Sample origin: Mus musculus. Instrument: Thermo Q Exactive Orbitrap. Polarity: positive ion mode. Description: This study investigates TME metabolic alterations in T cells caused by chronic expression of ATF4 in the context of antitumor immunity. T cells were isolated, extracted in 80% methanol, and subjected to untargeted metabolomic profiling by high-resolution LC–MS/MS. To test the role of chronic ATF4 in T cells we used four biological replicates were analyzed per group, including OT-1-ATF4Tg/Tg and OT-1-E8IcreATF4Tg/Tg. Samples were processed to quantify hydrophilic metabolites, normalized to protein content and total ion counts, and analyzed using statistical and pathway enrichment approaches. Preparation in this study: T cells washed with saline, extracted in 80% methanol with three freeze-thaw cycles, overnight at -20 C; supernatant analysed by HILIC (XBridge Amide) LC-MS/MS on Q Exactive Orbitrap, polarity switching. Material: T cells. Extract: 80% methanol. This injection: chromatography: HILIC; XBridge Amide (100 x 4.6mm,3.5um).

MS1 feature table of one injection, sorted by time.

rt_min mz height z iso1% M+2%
9.72 90.055 4.8e6 - - -
9.72 90.091 1.1e6 - - -
9.78 90.055 4.8e6 - - -
9.81 132.066 8.7e6 1 5 -
9.81 90.091 1.2e6 1 4 -
9.84 132.077 1.6e7 1 4 -
9.84 122.081 1.2e6 - - -
9.86 198.209 1.1e6 2 21 -
9.89 76.076 3.7e6 - - -
9.95 162.112 1.1e7 1 7 -
9.98 123.055 7.2e5 - - -
10.03 151.144 5.1e6 1 6 -
10.03 120.065 1.5e6 1 5 -
10.06 76.076 7.7e6 1 3 -
10.14 146.092 6.1e6 1 5 -
10.14 271.201 1.4e6 1 16 -
10.17 129.066 1.5e6 1 4 -
10.17 104.071 1.0e6 - - -
10.26 90.055 8.6e6 1 3 -
10.26 86.096 2.3e6 - - -
10.28 122.081 1.3e6 - - -
10.28 346.046 7.9e5 1 12 9
10.31 308.090 9.8e6 1 10 4
10.31 90.055 8.6e6 1 3 -
10.31 76.039 1.6e6 1 2 -
10.31 72.081 9.9e5 - - -
10.31 330.072 8.4e5 1 14 -
10.34 86.096 2.1e6 - - -
10.39 148.060 3.0e7 1 6 1
10.39 258.110 6.6e6 1 8 1
10.39 83.060 4.4e6 - - -
10.39 104.071 3.2e6 1 4 -
10.39 130.050 2.3e6 1 5 -
10.39 296.065 7.1e5 1 9 7
10.48 79.990 1.3e6 - - -
10.48 158.165 1.2e6 - - -
10.48 146.081 9.8e5 - - -
10.48 125.071 7.6e5 1 7 -
10.51 146.165 6.7e6 - - -
10.51 106.086 9.8e5 1 4 -
10.56 147.076 9.7e5 1 5 -
10.59 146.165 7.5e6 - - -
10.59 560.078 7.3e5 - - -
10.68 86.096 2.1e6 - - -
10.68 134.045 1.6e6 1 4 -
10.70 257.186 1.5e6 1 13 -
10.70 106.050 8.1e5 1 3 -
10.76 133.061 1.2e7 1 4 1
10.76 146.117 3.2e6 1 6 -
10.82 83.060 4.3e6 - - -
10.84 271.201 7.9e5 1 16 -
10.87 150.058 1.5e6 - - -
10.87 64.016 1.0e6 - - -
10.87 216.063 9.1e5 1 5 -
10.90 86.096 2.1e6 - - -
10.90 625.114 1.1e6 1 20 5
10.90 608.088 8.9e5 1 21 7
10.90 176.103 7.7e5 1 7 -
10.93 72.081 9.1e5 - - -
10.93 123.055 7.7e5 - - -
10.93 119.090 5.8e5 - - -
10.96 83.060 4.1e6 - - -
11.01 79.990 1.7e6 - - -
11.04 122.081 1.1e6 - - -
11.10 83.060 4.2e6 - - -
11.15 136.940 1.2e7 - - -
11.15 79.990 6.2e6 - - -
11.15 138.938 1.6e6 - - -
11.21 123.055 7.4e5 - - -
11.24 146.165 9.3e6 1 7 -
11.27 112.896 1.2e6 - - -
11.30 79.990 1.1e7 1 3 10
11.30 138.938 4.2e6 1 2 3
11.30 94.930 3.0e6 - - -
11.30 174.886 1.3e6 - - -
11.30 212.842 1.1e6 - - -
11.35 79.990 1.1e7 1 2 9
11.35 86.096 2.0e6 - - -
11.35 166.951 1.8e6 1 3 12
11.35 138.919 5.9e5 - - -
11.38 136.940 3.4e7 1 2 -
11.38 234.917 8.3e6 1 4 21
11.38 176.875 4.2e6 1 1 20
11.38 332.893 1.5e6 1 6 28
11.38 112.896 1.1e6 - - -
11.44 664.115 1.2e6 1 24 6
11.44 123.055 1.0e6 - - -
11.46 218.943 7.5e6 1 4 14
11.46 160.901 2.8e6 - - -
11.46 316.920 1.6e6 1 5 20
11.49 300.946 4.0e6 1 7 12
11.49 78.956 1.3e6 - - -
11.49 122.945 6.3e5 - - -
11.49 258.936 6.0e5 - - -
11.52 105.042 1.6e7 - - -
11.52 120.966 1.3e7 1 2 7
11.52 144.927 3.9e6 - - -
11.52 150.977 1.1e6 - - -
11.55 242.962 1.8e6 - - -
11.55 382.949 1.3e6 1 8 13
11.55 123.055 8.9e5 - - -
11.57 64.016 3.3e7 - - -
11.57 202.969 2.0e7 1 4 8
11.57 284.972 1.6e7 1 7 7
11.57 366.975 7.0e6 1 10 -
11.57 308.933 1.6e6 1 8 6
11.57 80.948 6.7e5 - - -
11.57 161.993 5.9e5 - - -
11.57 390.936 5.9e5 - - -
11.57 464.952 5.9e5 - - -
11.60 530.981 1.8e6 1 16 9
11.63 62.982 1.4e6 - - -
11.66 612.983 1.1e6 - - -
11.66 162.951 9.4e5 - - -
11.68 64.016 5.1e7 - - -
11.68 694.986 5.9e5 - - -
11.71 448.978 3.5e6 1 12 6
11.71 186.986 1.2e6 - - -
11.74 64.016 5.3e7 - - -
11.74 135.003 6.5e6 - - -
11.82 105.996 2.4e6 - - -
11.85 187.004 1.2e6 - - -
11.85 123.055 7.5e5 - - -
11.85 176.029 5.9e5 - - -
11.88 105.042 3.2e7 - - -
11.88 122.081 1.7e6 - - -
11.90 64.016 6.2e7 - - -
11.90 104.988 8.1e5 - - -
11.96 64.016 6.9e7 - - -
11.96 146.019 4.2e7 - - -
11.96 244.954 1.9e6 1 7 30
11.96 186.987 1.6e6 - - -
11.96 206.040 6.8e5 - - -
11.98 326.957 9.2e5 - - -
12.01 104.988 7.5e5 - - -
12.07 64.016 7.8e7 - - -
12.07 217.006 2.7e6 - - -
12.07 186.987 1.8e6 - - -
12.09 104.992 1.2e8 - - -
12.09 162.050 9.9e5 1 11 -
12.15 104.996 7.0e5 - - -
12.18 176.066 1.8e6 - - -
12.18 381.012 1.3e6 - - -
12.20 62.982 1.4e6 - - -
12.20 258.069 9.4e5 - - -
12.23 146.019 4.2e7 - - -
12.26 268.992 2.8e6 - - -
12.28 187.004 1.2e6 - - -
12.31 456.965 2.9e6 1 10 -
12.31 434.984 1.9e6 1 12 -
12.31 293.963 7.5e5 - - -
12.31 517.990 5.8e5 - - -
12.34 64.016 8.1e7 - - -
12.34 299.009 2.7e6 - - -
12.34 62.982 1.4e6 - - -
12.34 408.960 7.3e5 - - -
12.34 680.991 7.1e5 1 31 -
12.37 105.042 3.8e7 - - -
12.37 187.999 9.5e6 - - -
12.37 374.962 7.4e6 1 9 -
12.37 268.986 1.4e6 - - -
12.37 350.979 7.6e5 - - -
12.42 165.013 4.4e6 - - -
12.45 104.992 1.4e8 1 2 -
12.45 64.016 9.9e7 - - -
12.45 62.982 1.3e6 - - -
12.48 186.987 1.9e6 - - -
12.50 598.989 1.5e6 - - -
12.50 813.997 1.1e6 2 51 -
12.50 661.972 8.1e5 - - -
12.50 172.980 7.4e5 - - -
12.53 146.019 4.3e7 1 5 -
12.53 434.007 7.0e6 - - -
12.53 538.969 4.7e6 1 14 -
12.53 516.987 4.0e6 - - -
12.53 105.996 2.8e6 - - -
12.53 784.976 2.4e6 1 21 -
12.53 681.016 7.5e5 1 21 -
12.53 497.967 7.4e5 2 38 -
12.53 187.045 6.3e5 - - -
12.53 545.018 6.2e5 - - -
12.53 743.975 6.2e5 - - -
12.56 186.995 2.1e8 - - -
12.56 270.002 1.3e7 - - -
12.56 516.011 6.0e6 - - -
12.56 567.989 4.5e6 2 35 -
12.56 702.973 3.4e6 - - -
12.56 254.983 1.7e6 - - -
12.56 268.983 1.6e6 - - -
12.56 731.994 1.5e6 - - -
12.56 609.491 1.1e6 - - -
12.56 104.989 1.0e6 - - -
12.56 638.513 1.0e6 - - -
12.56 463.015 9.9e5 - - -
12.56 650.493 8.3e5 - - -
12.56 773.496 6.5e5 - - -
12.56 351.023 6.3e5 - - -
12.56 884.019 5.8e5 - - -
12.56 244.053 5.8e5 - - -
12.59 64.016 9.6e7 1 2 -
12.59 106.046 1.9e6 - - -
12.59 474.005 8.0e5 - - -
12.59 336.985 7.9e5 - - -
12.59 527.975 6.0e5 - - -
12.61 691.494 7.0e5 - - -
12.61 597.512 6.0e5 - - -
12.64 761.014 1.0e7 1 20 5
12.64 638.011 3.0e6 1 12 -
12.64 649.992 2.3e6 1 11 -
12.64 556.008 1.6e6 2 34 -
12.64 802.016 1.3e6 - - -
12.64 187.004 1.2e6 - - -
12.64 720.516 7.5e5 2 45 -
12.64 64.018 7.1e5 - - -
12.64 340.071 7.0e5 - - -
12.67 268.998 2.0e8 - - -
12.67 351.001 1.0e8 1 9 2
12.67 433.004 6.8e7 - - -
12.67 515.007 4.4e7 - - -
12.67 597.010 2.8e7 1 15 4
12.67 843.017 6.7e6 1 24 7
12.67 526.988 6.2e6 - - -
12.67 620.970 4.1e6 - - -
12.67 608.991 3.0e6 1 13 -
12.67 720.014 1.8e6 1 19 -
12.67 527.490 1.4e6 - - -
12.67 66.334 1.0e6 - - -
12.67 772.995 1.0e6 - - -
12.67 679.513 1.0e6 - - -
12.67 579.970 9.8e5 - - -
12.67 854.998 6.1e5 - - -
12.69 679.012 1.7e7 1 19 -
12.69 271.002 2.5e6 1 9 -
12.69 485.986 2.0e6 - - -
12.69 690.992 1.9e6 - - -
12.69 188.999 1.8e6 - - -
12.69 186.988 1.5e6 - - -
12.69 866.978 1.5e6 - - -
12.69 350.983 6.8e5 - - -
12.69 732.496 6.6e5 - - -
12.69 106.996 6.1e5 - - -
12.72 435.008 1.6e6 - - -
12.72 517.012 1.4e6 - - -
12.72 269.014 9.6e5 - - -
12.72 104.996 7.4e5 - - -
12.72 268.979 6.2e5 - - -
12.75 64.016 9.6e7 - - -
12.75 104.989 1.1e6 - - -
12.75 418.988 6.0e5 - - -
12.78 146.019 4.2e7 - - -
12.78 292.959 1.3e7 - - -
12.78 228.022 6.4e6 - - -
12.78 187.004 1.1e6 - - -
12.80 226.988 1.1e7 - - -
12.80 270.977 3.4e6 - - -
12.80 518.966 6.9e5 - - -
12.80 376.941 6.8e5 - - -
12.83 128.953 1.9e7 1 1 -
12.83 62.982 2.2e6 - - -
12.83 106.971 1.8e6 - - -
12.83 250.949 1.3e6 - - -
12.83 210.956 1.1e6 - - -
12.83 294.938 9.0e5 - - -
12.83 147.998 6.8e5 - - -
12.86 146.165 5.2e6 - - -
12.86 595.930 6.0e5 - - -
12.89 83.060 3.9e6 - - -
12.89 79.990 1.4e6 - - -
12.89 144.927 9.3e5 - - -
12.89 573.948 8.1e5 - - -
12.89 89.107 6.4e5 - - -
12.91 203.223 7.4e5 1 13 -
12.94 146.165 1.3e7 - - -
12.97 529.985 2.6e6 - - -
12.97 551.968 1.3e6 1 11 4
12.97 123.055 1.2e6 1 7 -
12.97 525.029 8.7e5 1 11 4
13.00 508.002 3.4e6 1 11 3
13.11 146.165 1.0e7 - - -
13.19 64.016 6.6e6 - - -
13.19 133.105 2.7e6 - - -
13.19 86.096 1.8e6 - - -
13.22 83.060 3.9e6 - - -
13.31 81.045 1.3e6 - - -
13.42 118.086 9.5e6 - - -
13.42 146.081 1.0e6 - - -
13.45 150.058 1.2e6 - - -
13.45 90.055 1.2e6 - - -
13.45 74.096 6.2e5 - - -
13.56 83.060 3.6e6 - - -
13.56 506.957 6.1e5 1 11 -
13.59 502.002 2.1e6 1 10 4
13.62 613.158 1.6e6 1 25 8
13.68 166.086 3.7e6 - - -
13.68 79.990 8.5e5 - - -
13.71 158.165 1.0e6 - - -
13.79 118.086 9.5e6 - - -
13.82 132.102 4.0e7 1 7 -
13.82 86.096 1.9e6 - - -
13.82 150.058 1.1e6 - - -
13.88 83.060 3.5e6 - - -
13.91 122.081 1.7e6 - - -
13.91 79.990 8.3e5 - - -
14.13 483.991 1.1e6 1 10 3
14.19 150.058 1.1e6 - - -
14.25 83.060 3.2e6 - - -
14.28 74.096 7.1e5 - - -
14.31 146.165 8.5e6 1 0 -
14.31 123.055 1.1e6 - - -
14.31 158.165 9.2e5 - - -
14.34 122.081 1.7e6 - - -
14.42 124.087 1.2e6 - - -
14.42 123.055 1.1e6 - - -
14.48 122.081 1.7e6 - - -
14.48 125.071 8.6e5 - - -
14.48 523.997 8.5e5 1 12 4
14.48 116.071 7.2e5 - - -
14.54 83.060 3.5e6 - - -
14.54 86.096 1.9e6 - - -
14.56 118.086 1.0e7 - - -
14.56 90.055 1.3e6 - - -
14.56 72.081 1.0e6 - - -
14.59 132.102 4.1e7 - - -
14.59 166.086 4.4e6 - - -
14.59 116.071 7.7e5 - - -
14.68 146.165 8.2e6 - - -
14.74 86.096 2.0e6 - - -
14.99 125.071 8.9e5 - - -
14.99 74.096 7.1e5 - - -
15.05 83.060 3.0e6 - - -
15.05 122.081 1.6e6 - - -
15.08 86.096 2.0e6 1 6 -
15.11 83.060 3.0e6 - - -
15.11 133.105 2.8e6 1 6 -
15.28 122.081 1.6e6 - - -
15.31 125.071 9.5e5 - - -
15.31 74.060 6.7e5 - - -
15.37 146.165 8.6e6 - - -
15.37 83.060 3.0e6 - - -
15.37 158.165 9.3e5 - - -
15.40 86.096 2.1e6 - - -
15.54 79.990 8.0e5 - - -
15.57 74.096 7.2e5 - - -
15.68 83.060 3.2e6 - - -
15.68 125.071 9.5e5 - - -
15.82 150.058 1.3e6 - - -
15.82 90.055 1.3e6 - - -
15.82 72.081 9.4e5 - - -
15.85 132.102 4.3e7 - - -
15.85 157.170 2.5e7 1 10 -
15.91 64.016 9.8e5 - - -
16.00 83.060 2.8e6 - - -
16.00 86.096 1.9e6 - - -
16.11 74.096 7.2e5 - - -
16.20 60.045 6.0e5 - - -
16.22 79.990 7.2e5 - - -
16.25 146.165 7.7e6 - - -
16.25 166.086 4.5e6 - - -
16.25 83.060 3.0e6 - - -
16.25 125.071 1.1e6 - - -
16.25 123.055 1.1e6 - - -
16.25 81.045 1.0e6 - - -
16.25 116.071 7.3e5 - - -
16.28 74.096 7.6e5 - - -
16.51 86.096 1.9e6 - - -
16.51 122.081 1.6e6 - - -
16.54 123.055 1.1e6 - - -
16.57 146.165 8.1e6 - - -
16.82 83.060 2.7e6 - - -
16.85 90.055 1.2e6 - - -
16.91 175.119 4.2e6 1 6 1
16.94 86.096 1.9e6 - - -
17.05 123.055 1.1e6 - - -
17.08 79.990 6.9e5 - - -
17.14 74.060 6.7e5 - - -
17.22 118.086 1.0e7 - - -
17.22 83.060 2.6e6 - - -
17.22 90.055 1.2e6 - - -
17.22 72.081 9.3e5 - - -
17.22 74.060 6.8e5 - - -
17.25 147.113 9.6e5 1 6 -
17.25 116.071 7.0e5 - - -
17.28 86.096 2.0e6 - - -
17.28 123.055 1.1e6 - - -
17.39 122.081 1.6e6 - - -
17.39 125.071 1.1e6 - - -
17.48 132.102 4.0e7 - - -
17.48 86.096 1.9e6 - - -
17.48 150.058 1.2e6 - - -
17.51 74.096 7.4e5 - - -
17.59 86.096 2.0e6 - - -
17.59 123.055 1.1e6 - - -
17.68 116.071 6.6e5 - - -
17.77 79.990 6.8e5 1 3 -
17.82 90.055 1.1e6 - - -
17.82 74.060 7.2e5 - - -
17.97 74.096 8.4e5 - - -
18.02 116.071 6.5e5 - - -
18.05 118.086 1.0e7 - - -
18.05 125.071 1.2e6 - - -
